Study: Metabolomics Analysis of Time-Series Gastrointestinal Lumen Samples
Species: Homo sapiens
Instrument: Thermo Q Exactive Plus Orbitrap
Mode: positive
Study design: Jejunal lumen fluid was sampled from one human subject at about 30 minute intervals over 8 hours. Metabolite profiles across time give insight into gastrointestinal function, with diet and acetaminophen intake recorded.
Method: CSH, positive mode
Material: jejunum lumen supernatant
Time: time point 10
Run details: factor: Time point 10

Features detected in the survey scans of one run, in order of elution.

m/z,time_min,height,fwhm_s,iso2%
285.2910,11.95,1.4e5,4,-
318.2418,11.96,2.5e5,18,-
498.9029,11.96,2.1e5,13,-
196.1598,11.97,1.6e5,6,-
214.0639,12.00,1.8e5,10,-
196.1809,12.00,1.6e5,7,-
1127.0675,12.00,5.3e5,3,-
212.0753,12.00,4.6e5,191,-
415.2740,12.00,3.4e5,12,-
336.2522,12.00,3.3e5,49,-
436.3275,12.00,3.1e5,49,-
1132.0208,12.00,2.9e5,2,-
803.5459,12.00,1.7e5,5,-
217.1057,12.00,1.7e5,6,-
159.0272,12.00,1.5e5,4,-
341.3177,12.01,1.4e5,9,-
225.1970,12.02,2.8e5,48,-
490.8715,12.02,1.9e5,3,-
334.2365,12.02,1.6e5,6,-
435.3234,12.02,9.8e5,49,-
320.2574,12.02,4.8e5,25,-
472.4381,12.02,1.4e5,3,-
187.0624,12.03,3.5e5,30,-
180.1026,12.03,1.5e5,3,-
369.3529,12.04,7.0e5,3,-
214.0370,12.04,3.8e5,4,-
409.3847,12.04,2.3e5,2,-
757.6860,12.04,1.6e5,3,-
158.0353,12.05,1.6e5,47,-
214.1130,12.05,2.0e5,13,-
178.1346,12.05,1.6e5,3,-
198.1970,12.05,1.5e5,4,-
214.0337,12.06,8.7e5,12,-
366.3746,12.06,2.1e5,6,-
268.2281,12.06,1.5e5,2,-
214.1446,12.07,6.1e5,6,-
530.8627,12.07,2.4e5,10,-
391.3159,12.07,1.5e5,7,-
402.8262,12.07,1.4e5,3,-
200.0746,12.08,4.1e5,240,-
760.8289,12.08,2.2e5,2,-
130.1652,12.08,1.5e5,6,-
470.8141,12.08,1.4e5,2,-
292.2276,12.09,1.4e5,3,-
422.3281,12.10,1.8e5,3,-
692.8372,12.11,1.6e5,8,-
1195.1300,12.11,4.7e5,2,48
198.1775,12.11,3.5e5,49,-
343.3333,12.11,2.5e5,19,-
214.9579,12.11,2.4e5,8,-
213.2282,12.11,2.1e5,4,-
1201.0872,12.11,1.9e5,1,-
438.3501,12.12,2.5e5,23,-
232.1149,12.12,1.4e5,39,-
1200.0837,12.12,1.4e5,2,-
472.4381,12.12,1.4e5,4,-
142.0044,12.13,4.9e5,25,-
214.1485,12.14,8.7e5,2,-
214.1163,12.14,2.1e5,5,-
588.8217,12.14,1.5e5,4,-
214.9530,12.14,1.4e5,5,-
214.0360,12.15,7.2e5,3,-
298.2752,12.15,3.5e5,54,-
297.2632,12.16,2.9e5,38,-
170.1181,12.16,1.4e5,14,-
214.0680,12.17,3.2e5,10,-
339.3465,12.17,2.1e5,23,-
506.4227,12.19,1.5e5,4,-
214.1506,12.19,7.0e5,4,-
188.0545,12.19,5.2e5,48,-
122.0969,12.19,2.0e5,4,-
495.4159,12.19,1.4e5,3,-
263.2382,12.20,1.7e5,7,-
279.1602,12.21,6.1e5,57,-
450.3593,12.21,4.1e5,49,-
209.2021,12.21,3.3e5,44,-
159.0272,12.21,1.8e5,26,-
515.4262,12.21,1.6e5,6,-
215.1058,12.21,1.6e5,11,-
150.0272,12.22,4.7e5,55,-
181.1705,12.22,2.2e5,14,-
167.0347,12.23,1.9e5,2,-
278.2491,12.24,1.8e5,9,-
214.0356,12.25,7.9e5,5,-
458.4222,12.25,1.9e5,22,-
285.2911,12.25,1.8e5,5,-
315.2113,12.25,5.1e5,41,-
259.1484,12.25,3.7e5,47,-
214.9575,12.25,2.3e5,2,-
257.1692,12.25,1.4e5,5,-
239.2257,12.26,7.0e5,42,-
294.2441,12.26,3.3e5,45,-
391.2561,12.26,1.8e5,44,-
206.8947,12.26,1.7e5,5,-
125.1078,12.27,8.7e5,63,-
214.1457,12.27,8.4e5,15,-
397.3804,12.27,5.5e5,43,-
399.3962,12.27,3.4e5,42,-
410.8578,12.27,3.2e5,43,-
415.3911,12.27,1.6e5,8,-
